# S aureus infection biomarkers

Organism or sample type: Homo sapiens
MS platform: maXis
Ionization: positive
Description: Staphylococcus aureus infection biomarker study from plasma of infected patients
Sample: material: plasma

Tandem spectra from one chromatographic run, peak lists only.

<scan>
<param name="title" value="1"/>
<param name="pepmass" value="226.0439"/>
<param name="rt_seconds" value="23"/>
<mz>142.0855 114.0538 96.0820 179.0212 116.0509 136.0406 114.0886 162.0486 142.0578 100.0761 134.0549 149.0149 115.0694 120.0420 190.0523</mz>
<intensity>100 17 12 10 9 9 9 9 8 7 6 6 6 6 5</intensity>
</scan>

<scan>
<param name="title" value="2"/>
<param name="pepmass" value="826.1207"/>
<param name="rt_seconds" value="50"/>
<mz>622.0322 188.0699 623.0341 205.0973 189.0736 146.0581 206.1013 624.0380 540.0117</mz>
<intensity>100 45 16 9 5 4 3 2 2</intensity>
</scan>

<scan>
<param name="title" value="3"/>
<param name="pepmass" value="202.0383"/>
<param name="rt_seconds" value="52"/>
<mz>118.0639 146.0589 143.0724 115.0542 144.0794 130.0631 132.0792 142.0643 117.0561 170.0591 91.0539 117.0681 188.0703 159.0908 193.0186 103.0524 160.0756 116.0623 156.0824 158.0835 155.0586 91.0403</mz>
<intensity>100 63 47 30 29 23 21 19 14 13 13 11 10 8 5 5 5 4 3 3 3 3</intensity>
</scan>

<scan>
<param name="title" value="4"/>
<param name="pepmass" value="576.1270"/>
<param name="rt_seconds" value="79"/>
<mz>254.0329 415.0819 228.0530 397.0755 210.0443 236.0257 218.0113 272.0443 327.1046 345.1153 180.0648 371.0978 398.0748 255.0360 237.0228 174.0241 192.0297 218.0379 256.0342 416.0990 309.0918 358.0583</mz>
<intensity>100 34 32 30 29 23 20 20 19 19 8 8 7 7 7 6 5 5 4 4 4 4</intensity>
</scan>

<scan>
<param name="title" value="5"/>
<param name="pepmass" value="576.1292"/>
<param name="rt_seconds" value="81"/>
<mz>254.0318 228.0551 415.0804 236.0216 327.0991 397.0709 210.0435 272.0426 218.0112 192.0290 174.0235 416.0819 105.0324 345.1083 358.0613 224.0305 371.0820 309.0888 237.0201 398.0703 353.0851 211.0422</mz>
<intensity>100 37 30 29 28 25 22 20 16 14 12 11 8 7 7 7 6 6 6 5 5 4</intensity>
</scan>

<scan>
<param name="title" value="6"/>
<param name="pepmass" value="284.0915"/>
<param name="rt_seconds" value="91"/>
<mz>91.0534 259.0737 277.0845 160.0257 97.9898 203.0350 218.0465 221.0430 124.0052 236.0579 142.0162 188.0368 260.0726 185.0200 224.0588 192.0324 115.9999 209.0488 206.0468 275.0685 210.0438 134.0117</mz>
<intensity>100 89 72 70 50 48 48 41 37 33 32 27 24 23 22 21 20 19 18 17 15 15</intensity>
</scan>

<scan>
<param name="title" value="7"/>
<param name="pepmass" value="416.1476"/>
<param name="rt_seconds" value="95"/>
<mz>277.0855 259.0747 130.0480 91.0529 160.0264 260.0590 192.0328 236.0598 221.0427 210.0455 147.0764 178.0378 278.0794 224.0592 188.0387 134.0112 203.0321 84.0427 206.0477 142.0165 218.0486 131.0519</mz>
<intensity>100 71 66 17 16 14 13 12 10 10 10 8 8 8 8 7 7 6 6 6 5 4</intensity>
</scan>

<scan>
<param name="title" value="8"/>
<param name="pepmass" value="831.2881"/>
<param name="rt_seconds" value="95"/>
<mz>277.0854 567.1769 344.1271 259.0741 479.1980 568.1761 523.1863 278.0851 395.1267 345.1224 462.1685 480.1891 569.1810 435.1245 524.1920 431.1227 303.0610 505.1750 461.1843 396.1312 295.0962 449.1356</mz>
<intensity>100 94 40 37 27 27 20 12 11 10 10 9 7 6 5 5 4 4 4 4 3 3</intensity>
</scan>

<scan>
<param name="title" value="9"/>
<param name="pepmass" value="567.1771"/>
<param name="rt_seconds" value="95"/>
<mz>277.0844 259.0754 278.0893 303.0701 260.0721 206.0469 344.1238 248.0572 192.0334 479.1919 160.0295 461.1865 395.1388 279.0883 345.1036 293.0857 210.0452 142.0196 281.0753 242.0542 236.0578 227.0685</mz>
<intensity>100 55 19 18 11 11 8 5 5 5 4 4 4 4 4 4 4 3 3 3 2 2</intensity>
</scan>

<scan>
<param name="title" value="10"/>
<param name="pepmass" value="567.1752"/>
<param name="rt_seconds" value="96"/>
<mz>277.0861 259.0746 303.0759 278.0893 260.0771 567.1733 344.1259 295.0914 160.0261 206.0504 97.9926 242.0509 479.1955 345.1351 395.1141 227.0741 224.0544 304.0729 159.0275 275.0653 209.0649 309.0928</mz>
<intensity>100 32 22 19 10 7 7 6 6 5 4 4 4 3 3 3 3 3 3 3 3 2</intensity>
</scan>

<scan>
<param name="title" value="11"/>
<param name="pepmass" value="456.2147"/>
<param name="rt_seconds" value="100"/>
<mz>175.0780 192.1008 115.0745 277.0867 130.0504 177.0739 259.0724 278.0965 176.0813 287.0947</mz>
<intensity>100 18 15 14 12 9 7 6 5 5</intensity>
</scan>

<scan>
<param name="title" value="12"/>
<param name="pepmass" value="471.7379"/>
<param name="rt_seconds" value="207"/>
<mz>324.1441 296.1472 110.0697 159.0903 306.1201 132.0993 435.1785 86.0955 173.1282 130.0643 297.1475 453.1907 170.0585 325.1462 165.0784 169.0746 216.1024 279.1167 288.1128 307.1239 195.0865 299.1021</mz>
<intensity>100 96 86 56 44 28 27 23 22 21 21 19 18 18 18 16 14 13 13 12 12 12</intensity>
</scan>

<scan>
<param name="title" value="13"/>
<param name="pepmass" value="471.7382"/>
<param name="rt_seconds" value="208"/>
<mz>296.1485 110.0693 324.1450 159.0901 306.1177 132.1004 165.0757 297.1560 170.0604 435.1779 169.0790 130.0628 251.1270 195.0867 453.1852 111.0745 316.1197 299.1036 216.0946 325.1469 86.0991 436.1768</mz>
<intensity>100 74 71 57 32 29 20 17 15 15 15 14 14 14 14 13 12 11 11 10 9 9</intensity>
</scan>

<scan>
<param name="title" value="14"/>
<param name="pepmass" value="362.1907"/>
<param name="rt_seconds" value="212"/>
<mz>251.0830 207.0575 233.0648 277.0958 181.0307 208.0578 145.0098 159.1160 158.9933</mz>
<intensity>100 72 60 59 58 38 35 35 34</intensity>
</scan>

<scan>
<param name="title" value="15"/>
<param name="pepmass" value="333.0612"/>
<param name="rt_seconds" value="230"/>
<mz>241.0952 226.0718 213.1008 255.1111 240.0884 242.1002 227.1189 257.1275 283.1061 209.1061 225.0639 229.0958 109.0978 198.0735 212.1006 333.0624 187.0861 227.0764 211.0861 110.1038 199.0851 239.0820</mz>
<intensity>100 44 29 24 20 17 16 15 14 11 11 11 10 9 9 8 8 7 7 6 6 5</intensity>
</scan>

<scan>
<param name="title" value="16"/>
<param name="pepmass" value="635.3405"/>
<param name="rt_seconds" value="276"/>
<mz>331.1627 202.0831 329.1475 204.0635 332.1655 148.0701 180.1004 330.1518 203.0842 206.0788 327.1726 333.1679 175.1517 511.2566 235.0768 136.0729 191.0522 621.9977 284.1874 275.1213</mz>
<intensity>100 40 36 23 19 18 14 10 10 9 9 8 7 6 5 5 5 5 5 4</intensity>
</scan>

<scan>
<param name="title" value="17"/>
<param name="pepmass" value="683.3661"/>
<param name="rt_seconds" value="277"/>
<mz>266.1011 194.1169 303.1688 267.1049 204.1003 192.1013 319.2014 220.0948 248.0922 391.1855 126.0904 176.1056 293.1848 205.1055 264.0858 304.1736 168.0992 178.0863 622.0309 345.1802 193.1047 470.2668</mz>
<intensity>100 41 38 20 17 17 13 12 7 7 6 6 5 5 5 4 4 4 4 4 3 3</intensity>
</scan>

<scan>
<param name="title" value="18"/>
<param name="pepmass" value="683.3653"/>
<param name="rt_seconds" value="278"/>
<mz>266.1006 194.1153 303.1678 192.1006 204.1018 267.1049 220.0963 319.2012 264.0851 391.1852 304.1753 176.1050 343.1628 126.0885 345.1795 178.0849 622.0330 293.1844 301.1542 195.1219 221.0988 392.1847</mz>
<intensity>100 38 34 22 19 17 16 14 9 8 8 5 5 5 5 4 4 4 4 4 4 4</intensity>
</scan>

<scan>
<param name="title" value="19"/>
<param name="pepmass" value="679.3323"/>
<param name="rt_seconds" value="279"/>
<mz>192.1015 266.1013 194.1158 303.1730 204.1000 220.0962 264.0883 343.1647 317.1835 299.1354 344.1703 301.1560 387.1549 494.2646 315.1698 389.1727 166.0836 319.2015 291.1735 391.1808 556.2528 267.1050</mz>
<intensity>100 81 33 30 23 22 21 17 16 14 12 11 11 11 11 10 10 9 9 8 8 8</intensity>
</scan>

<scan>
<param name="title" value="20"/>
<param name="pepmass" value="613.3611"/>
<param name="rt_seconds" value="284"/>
<mz>385.3089 180.1018 367.2977 403.3186 386.3137 349.2886 253.1962 215.1775 255.2104 159.1153 147.1165 141.0165 257.1908 199.1481 189.1616 239.1776 213.1629 350.2894 227.1830 241.1955 281.2314 169.1002</mz>
<intensity>100 31 21 16 15 12 9 8 7 6 6 5 5 5 5 5 5 4 4 4 4 4</intensity>
</scan>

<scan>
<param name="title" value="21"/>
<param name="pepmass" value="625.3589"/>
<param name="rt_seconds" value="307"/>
<mz>622.0291 623.0312 540.0058 477.9898 558.0167 541.0063 393.9700 455.9858 194.1168 415.9740 475.9965 331.9525 478.9883 413.9782</mz>
<intensity>100 30 15 7 5 4 4 3 3 3 3 3 2 2</intensity>
</scan>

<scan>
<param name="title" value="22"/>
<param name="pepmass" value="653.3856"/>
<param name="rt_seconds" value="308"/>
<mz>236.1268 361.2121 237.1307 134.0950 176.1029 362.2159 194.1143 126.0905 238.1273 191.1070 475.3297 218.1111</mz>
<intensity>100 23 12 6 6 5 4 4 3 3 2 2</intensity>
</scan>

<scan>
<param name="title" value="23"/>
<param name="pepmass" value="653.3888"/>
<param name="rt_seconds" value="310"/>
<mz>236.1260 237.1317 361.2125 194.1165 459.2369 441.2395 191.1031 313.1290 234.1138 134.0922 362.2168 151.0690 218.1118 239.1361 238.1283 176.1069 477.2812 301.1533 362.1820 395.1467 447.2523</mz>
<intensity>100 25 15 8 5 5 5 4 4 3 3 3 3 3 3 3 3 2 2 2 2</intensity>
</scan>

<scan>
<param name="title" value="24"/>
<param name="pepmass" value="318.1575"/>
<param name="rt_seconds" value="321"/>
<mz>180.0999 224.0581 242.0704 206.0472 138.0882 243.0791 181.1065 240.0543 258.0609 135.1035 162.0967 225.0330 204.0310 225.0695 121.0868 184.0764 210.0429</mz>
<intensity>100 56 48 27 11 11 11 10 10 8 8 7 6 6 5 5 5</intensity>
</scan>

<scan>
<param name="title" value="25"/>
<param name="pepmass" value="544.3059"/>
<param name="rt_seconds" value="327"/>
<mz>162.1102 184.0728 163.1135 383.1992 485.2280 333.1487 341.1892 312.2682 323.2773 461.1335 103.0315 95.0095 486.2393 185.0775</mz>
<intensity>100 15 12 8 5 5 5 3 3 3 3 3 3 3</intensity>
</scan>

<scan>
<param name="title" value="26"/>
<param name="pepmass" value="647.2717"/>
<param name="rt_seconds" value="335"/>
<mz>299.1384 647.2683 300.1416 441.1646 301.1172 327.1316 443.1817 205.0957 255.1117 286.1284 190.0858 442.1750 326.1231 285.1248 273.1201 329.1508 229.0950 413.1758 444.1809 301.1516 315.1320 271.1080</mz>
<intensity>100 24 23 11 10 10 9 9 8 7 7 5 5 5 5 5 4 4 4 3 3 3</intensity>
</scan>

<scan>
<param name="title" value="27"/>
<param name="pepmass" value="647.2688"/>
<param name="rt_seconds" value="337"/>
<mz>299.1376 300.1430 647.2737 327.1345 255.1113 190.0846 441.1628 443.1826 301.1161 442.1692 115.0396 205.0952 286.1324 444.1783 271.1045 413.1597 207.1154 272.1090 331.1286 313.1545 271.1434 381.1389</mz>
<intensity>100 17 17 15 15 12 11 9 8 6 6 5 5 5 4 4 4 4 3 3 3 3</intensity>
</scan>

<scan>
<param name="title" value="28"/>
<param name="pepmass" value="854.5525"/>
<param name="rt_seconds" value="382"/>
<mz>542.3224 483.2492 543.3259 104.1054 484.2513 544.3266 485.2534 146.9803 337.2713</mz>
<intensity>100 85 26 26 20 5 4 3 3</intensity>
</scan>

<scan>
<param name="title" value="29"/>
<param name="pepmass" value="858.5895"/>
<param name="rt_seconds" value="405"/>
<mz>544.3405 485.2668 104.1063 545.3420 486.2701 546.3423 184.0722 487.2653 146.9784 86.0955 485.1714</mz>
<intensity>100 85 28 25 22 5 5 4 3 3 2</intensity>
</scan>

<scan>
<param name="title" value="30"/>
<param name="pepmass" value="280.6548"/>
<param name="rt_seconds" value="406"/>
<mz>149.0230 184.0723 216.9816 198.9696 121.0261 104.1063 125.0037 150.0226 154.9432 210.9662 190.9693 172.9492 201.0565 112.9901 205.0979 218.9766 180.9581 131.0047 162.9469 118.9274</mz>
<intensity>100 27 19 18 16 13 11 8 8 7 7 7 6 6 6 5 5 4 4 4</intensity>
</scan>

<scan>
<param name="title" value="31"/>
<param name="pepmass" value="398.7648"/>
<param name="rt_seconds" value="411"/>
<mz>337.2064 124.9974 163.0157 319.1945 339.2243 184.0718 313.2068 338.2102 331.2217 355.2157 340.2267 213.0875 317.1767 98.9831 198.9710 320.1962 264.2746 84.9575 265.2683 360.2241 319.1512 219.0970</mz>
<intensity>100 28 27 24 23 19 19 14 12 12 9 8 8 7 7 6 6 6 5 5 5 5</intensity>
</scan>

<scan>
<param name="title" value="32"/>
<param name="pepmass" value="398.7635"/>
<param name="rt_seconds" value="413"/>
<mz>337.2052 184.0730 319.1933 339.2212 313.2041 331.2160 163.0158 338.2038 125.0001 320.1987 216.9817 396.2782 337.1578 317.1790 198.9616 355.2155 133.0590 340.2204 85.0283 321.2124 115.9568 357.2310</mz>
<intensity>100 45 36 29 27 24 22 16 14 13 12 12 11 9 8 7 6 6 6 6 6 5</intensity>
</scan>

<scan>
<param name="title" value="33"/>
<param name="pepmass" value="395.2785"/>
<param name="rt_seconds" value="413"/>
<mz>395.2797 155.0089 337.2104 184.0746 135.0812 124.9970 236.2344 149.0231 109.0972 264.2706 319.2003 180.9595 216.9716 210.9419 250.1141</mz>
<intensity>100 30 21 20 16 11 11 10 10 8 7 6 6 6 5</intensity>
</scan>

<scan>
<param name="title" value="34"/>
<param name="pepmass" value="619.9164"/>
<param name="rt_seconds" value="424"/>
<mz>540.0088 558.0198 477.9918 475.9976 393.9723 455.9893 415.9751 413.9752 331.9575 541.0063 177.1105 289.9430 351.9637 133.0867 89.0598 184.0752 353.9544 457.9810 289.1635 245.9354 329.9599 373.9657</mz>
<intensity>100 38 33 24 22 22 18 15 13 11 10 9 9 8 7 6 6 6 6 5 5 5</intensity>
</scan>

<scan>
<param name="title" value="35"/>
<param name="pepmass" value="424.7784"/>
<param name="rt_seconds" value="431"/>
<mz>343.1981 163.0119 361.2042 344.1982 184.0777 124.9983 85.0279 345.2092 367.1866 229.0483 337.1942 144.0943 162.9394 170.9957 341.2312 227.0639 169.0187 241.0718 367.2314 369.2090 362.2047 321.1481</mz>
<intensity>100 29 20 18 17 15 9 9 8 7 6 6 6 6 6 6 6 6 6 6 6 6</intensity>
</scan>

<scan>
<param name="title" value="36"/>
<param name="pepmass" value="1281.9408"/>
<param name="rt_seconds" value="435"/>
<mz>184.0733 524.3734 758.5728 525.3750 759.5767 760.5864 1281.9424 185.0761 104.1063 761.5950 506.3622</mz>
<intensity>100 44 30 13 12 12 10 6 5 3 2</intensity>
</scan>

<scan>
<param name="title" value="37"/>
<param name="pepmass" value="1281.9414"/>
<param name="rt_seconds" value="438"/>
<mz>184.0721 524.3711 758.5767 525.3757 780.5564 759.5606 1281.9567 760.5886 104.1043 185.0788 833.5919 783.5809 832.5676 782.5662 808.5881 597.5056 546.3498 781.5502 506.3640 522.3571</mz>
<intensity>100 35 14 10 7 7 7 6 5 5 4 3 3 3 3 3 2 2 2 2</intensity>
</scan>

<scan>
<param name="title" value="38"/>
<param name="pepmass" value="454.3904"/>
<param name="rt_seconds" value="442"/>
<mz>454.3893 85.0270 144.1030 269.1754 135.1185 109.0985 149.1346 293.2856 395.3191 283.1883 139.1087 191.1775 396.3322 86.0306 255.1602 144.0693 339.2579 184.0786 95.0788 97.0978 251.2364 145.1066</mz>
<intensity>100 50 22 8 7 7 5 5 5 5 4 4 4 4 4 3 3 3 3 3 3 3</intensity>
</scan>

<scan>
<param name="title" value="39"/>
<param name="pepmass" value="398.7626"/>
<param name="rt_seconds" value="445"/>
<mz>337.2075 319.1949 184.0723 338.2139 163.0157 339.2249 331.2190 313.2094 311.3011 320.2013 355.2144 258.0411 181.0262 264.2669 216.9782 321.2168 262.2560 198.9674 86.0919 137.0005 341.1966 124.9987</mz>
<intensity>100 37 33 26 22 15 13 11 10 8 8 8 7 6 6 5 5 5 5 4 4 4</intensity>
</scan>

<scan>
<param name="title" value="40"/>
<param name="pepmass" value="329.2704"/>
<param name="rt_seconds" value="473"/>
<mz>184.0728 236.2361 124.9991 264.2706 237.2419 86.0951 95.0885 185.0763 98.9812 265.2680 238.2455 121.1021 256.2639 237.2159 222.8615 228.2329</mz>
<intensity>100 40 27 18 13 11 7 6 6 5 4 3 3 2 2 2</intensity>
</scan>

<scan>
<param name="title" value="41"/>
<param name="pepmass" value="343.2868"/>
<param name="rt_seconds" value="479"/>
<mz>184.0729 264.2717 124.9980 265.2714 98.9816 107.0819 119.0865 126.0896 257.2709 135.1132 83.0680</mz>
<intensity>100 53 23 19 8 5 5 5 5 4 4</intensity>
</scan>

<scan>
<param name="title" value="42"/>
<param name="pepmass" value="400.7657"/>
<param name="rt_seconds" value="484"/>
<mz>184.0730 337.2063 124.9996 264.2715 262.2540 185.0720 339.2197 274.0174 163.0155 222.0396 340.2128 255.0088 182.0305 179.0410 319.1952 338.2053 273.9990 273.0095 216.9789 250.2553 159.0084 86.0943</mz>
<intensity>100 25 17 14 10 10 7 5 5 5 5 5 5 5 5 5 4 4 4 4 4 3</intensity>
</scan>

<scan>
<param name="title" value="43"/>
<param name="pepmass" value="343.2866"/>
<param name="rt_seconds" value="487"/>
<mz>184.0736 264.2704 124.9969 86.0966 265.2714 185.0759 236.2375 82.0587 86.0798 149.1314 297.1662 143.0161 110.0950 106.9644</mz>
<intensity>100 54 19 13 10 8 6 4 4 3 3 3 3 3</intensity>
</scan>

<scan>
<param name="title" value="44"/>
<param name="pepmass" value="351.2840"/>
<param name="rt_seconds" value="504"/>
<mz>184.0734 262.2529 124.9987 263.2542 86.0949 185.0764 264.2659 256.2612 108.0817 98.9823 104.1060</mz>
<intensity>100 36 20 8 7 6 4 3 3 3 2</intensity>
</scan>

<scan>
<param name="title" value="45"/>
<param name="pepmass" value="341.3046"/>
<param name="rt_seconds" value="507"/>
<mz>184.0728 262.2571 124.9967 86.0965 341.3096 264.2650 263.2536 98.9849 82.0659 109.0970 97.1052 96.0894 185.0752 218.8726</mz>
<intensity>100 15 15 10 10 10 8 7 4 4 4 4 4 4</intensity>
</scan>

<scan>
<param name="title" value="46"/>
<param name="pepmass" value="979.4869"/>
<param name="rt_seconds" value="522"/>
<mz>979.4819 184.0729 147.0445 526.3292 195.0544 235.0981 191.0753 148.0445 149.0460 117.0859 145.0689 177.1167 89.0609 221.0679 599.5013 301.0600 575.5124 782.5770</mz>
<intensity>100 22 13 9 8 7 7 6 5 4 4 4 4 3 3 3 3 3</intensity>
</scan>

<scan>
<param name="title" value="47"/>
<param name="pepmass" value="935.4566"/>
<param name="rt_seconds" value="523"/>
<mz>935.4485 147.0470 184.0719 133.0824 235.1027 191.0733 305.9838 148.0486 225.0502 783.5743 233.1172 793.0564</mz>
<intensity>100 29 13 9 7 6 6 5 5 5 5 4</intensity>
</scan>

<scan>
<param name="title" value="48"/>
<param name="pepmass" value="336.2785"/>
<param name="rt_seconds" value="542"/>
<mz>184.0723 250.2537 124.9980 185.0747 251.2576 100.0792 184.0202 86.0928 256.2577 135.1182 236.2488 96.0816 303.3008 262.2653</mz>
<intensity>100 71 18 9 8 7 7 7 6 5 5 5 4 4</intensity>
</scan>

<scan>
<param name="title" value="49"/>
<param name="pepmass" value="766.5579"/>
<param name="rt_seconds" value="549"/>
<mz>184.0727 623.5039 624.5091 185.0757 625.5175 313.2725 186.0768 124.9972 354.2779</mz>
<intensity>100 28 16 9 5 3 3 2 2</intensity>
</scan>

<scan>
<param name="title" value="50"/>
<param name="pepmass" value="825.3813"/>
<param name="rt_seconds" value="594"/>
<mz>184.0724 147.0463 825.3759 133.0841 177.1111 145.0650 301.0592 643.4807 525.2804 191.0722 185.0756 235.1032 767.4631 189.0921 144.0738 437.2365 789.3917 341.2874 227.0176 166.0854 146.9764 134.0925</mz>
<intensity>100 21 17 16 13 11 10 9 8 8 8 7 7 7 7 6 6 5 5 5 5 5</intensity>
</scan>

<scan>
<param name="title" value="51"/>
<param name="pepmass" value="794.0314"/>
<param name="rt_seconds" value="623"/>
<mz>184.0716 185.0695 650.5207 147.0472 651.5330 299.0673 652.5411 177.1087 225.0459 186.0785 463.2523 145.0703 653.5559 125.0659</mz>
<intensity>100 11 11 9 9 7 7 6 5 5 5 5 5 4</intensity>
</scan>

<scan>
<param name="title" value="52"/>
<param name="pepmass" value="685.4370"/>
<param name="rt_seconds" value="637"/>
<mz>685.4357 241.1208</mz>
<intensity>100 6</intensity>
</scan>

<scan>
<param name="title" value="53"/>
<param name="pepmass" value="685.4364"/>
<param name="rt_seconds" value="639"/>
<mz>685.4367 685.3181 685.2518</mz>
<intensity>100 2 1</intensity>
</scan>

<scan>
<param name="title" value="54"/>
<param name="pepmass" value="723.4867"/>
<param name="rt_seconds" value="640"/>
<mz>685.4365 551.3292 495.2650 607.3925 552.3329 686.4430 663.4561 496.2685 608.3930 439.2023 664.4599 553.3378 440.2036 497.2769 609.3920 665.4523 685.2982 383.1434 184.0687</mz>
<intensity>100 79 77 59 31 29 29 25 22 18 16 7 4 4 4 3 3 2 2</intensity>
</scan>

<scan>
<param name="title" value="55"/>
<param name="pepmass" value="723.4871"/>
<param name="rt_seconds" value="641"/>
<mz>685.4355 495.2652 551.3278 607.3915 663.4551 552.3291 608.3937 496.2706 686.4416 439.2023 664.4573 497.2711 553.3349 609.4026 607.3009 665.4578 440.2095 551.2488 495.1779</mz>
<intensity>100 70 67 56 26 24 22 22 20 15 11 5 4 4 3 3 3 3 2</intensity>
</scan>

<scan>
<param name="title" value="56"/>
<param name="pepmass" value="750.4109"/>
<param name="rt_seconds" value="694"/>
<mz>709.3864 711.3817 710.3858 712.3896 711.3167 184.0762 695.3538 713.3850 710.2238</mz>
<intensity>100 56 44 16 9 8 6 4 4</intensity>
</scan>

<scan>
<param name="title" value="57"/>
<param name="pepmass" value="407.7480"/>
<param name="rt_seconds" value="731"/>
<mz>184.0722 163.0144 189.0048 124.9981 174.9886 185.0105 335.1672 191.0015 140.9831 86.0954 169.0160 181.0247 170.9957 225.0431 203.0198 130.9985 157.0160 333.1461 199.0241 171.0313 258.0012 142.9978</mz>
<intensity>100 68 44 42 28 24 20 20 18 17 16 15 13 12 12 11 11 10 10 10 10 9</intensity>
</scan>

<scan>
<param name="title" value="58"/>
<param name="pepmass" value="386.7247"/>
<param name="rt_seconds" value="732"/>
<mz>228.9408 215.9553 213.9486 184.0724 230.9379 271.9804 335.1604 226.9386 293.9802 321.0022 140.9855 189.0026 208.9348 257.9662 169.0157 333.1514 217.9512 167.0025 322.0160 193.0555 174.9897 307.9895</mz>
<intensity>100 84 73 68 66 58 42 38 31 30 28 28 27 27 26 26 25 25 24 23 22 20</intensity>
</scan>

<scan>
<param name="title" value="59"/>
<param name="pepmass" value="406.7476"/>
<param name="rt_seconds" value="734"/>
<mz>335.1655 184.0725 163.0143 333.1509 124.9986 189.0040 181.0236 334.1652 86.0955 256.0037 336.1676 351.1621 174.9887 331.1366 190.9983 255.0702 185.0101 176.9828 281.1019 157.0159 170.9947 203.0221</mz>
<intensity>100 94 92 59 50 32 25 21 21 20 19 19 17 16 15 15 13 13 12 12 12 11</intensity>
</scan>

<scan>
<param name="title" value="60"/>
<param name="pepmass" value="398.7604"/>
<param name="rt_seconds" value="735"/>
<mz>337.2040 319.1925 338.2065 163.0144 184.0722 124.9990 331.2142 313.2027 133.9697 115.9604 216.9765 355.2150 320.1963 339.2128 198.9641 181.0244 86.0922 343.1918 335.1856 341.1985 190.9621 295.1910</mz>
<intensity>100 34 20 15 12 11 11 8 8 8 7 7 7 6 5 5 5 4 3 3 3 3</intensity>
</scan>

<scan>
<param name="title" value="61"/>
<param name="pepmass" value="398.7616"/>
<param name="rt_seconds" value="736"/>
<mz>337.2043 319.1938 163.0145 331.2167 338.2072 184.0712 115.9586 124.9987 133.9679 339.2163 320.1972 355.2184 86.0952 313.2041 190.9602 216.9796 181.0247 228.9745 343.1955 360.2244 154.9397 373.9654</mz>
<intensity>100 30 20 15 15 13 12 11 10 8 8 7 7 6 6 5 4 4 4 4 3 3</intensity>
</scan>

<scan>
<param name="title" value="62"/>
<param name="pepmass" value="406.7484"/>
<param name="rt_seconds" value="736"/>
<mz>335.1661 163.0146 333.1512 184.0711 124.9980 331.1326 256.0015 255.0674 336.1710 86.0945 351.1590 214.9409 334.1566 181.0275 189.0033 216.9799 178.9771 329.1705 353.1743 185.0063 215.0467 199.0271</mz>
<intensity>100 61 60 38 32 20 19 16 15 14 14 13 12 12 11 9 8 8 8 8 7 7</intensity>
</scan>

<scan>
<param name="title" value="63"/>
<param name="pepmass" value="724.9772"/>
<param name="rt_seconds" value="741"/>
<mz>701.9611 703.9585 683.9539 702.9676 681.9533 711.9608 582.0139 602.0245 685.9427 704.9620 713.9607 663.9492 637.9522 562.0025 617.9471 682.9756 724.9836 684.9542 619.9380 207.1124 703.8504 705.9710</mz>
<intensity>100 35 27 18 17 16 14 11 9 8 6 6 4 3 3 3 3 3 2 2 2 2</intensity>
</scan>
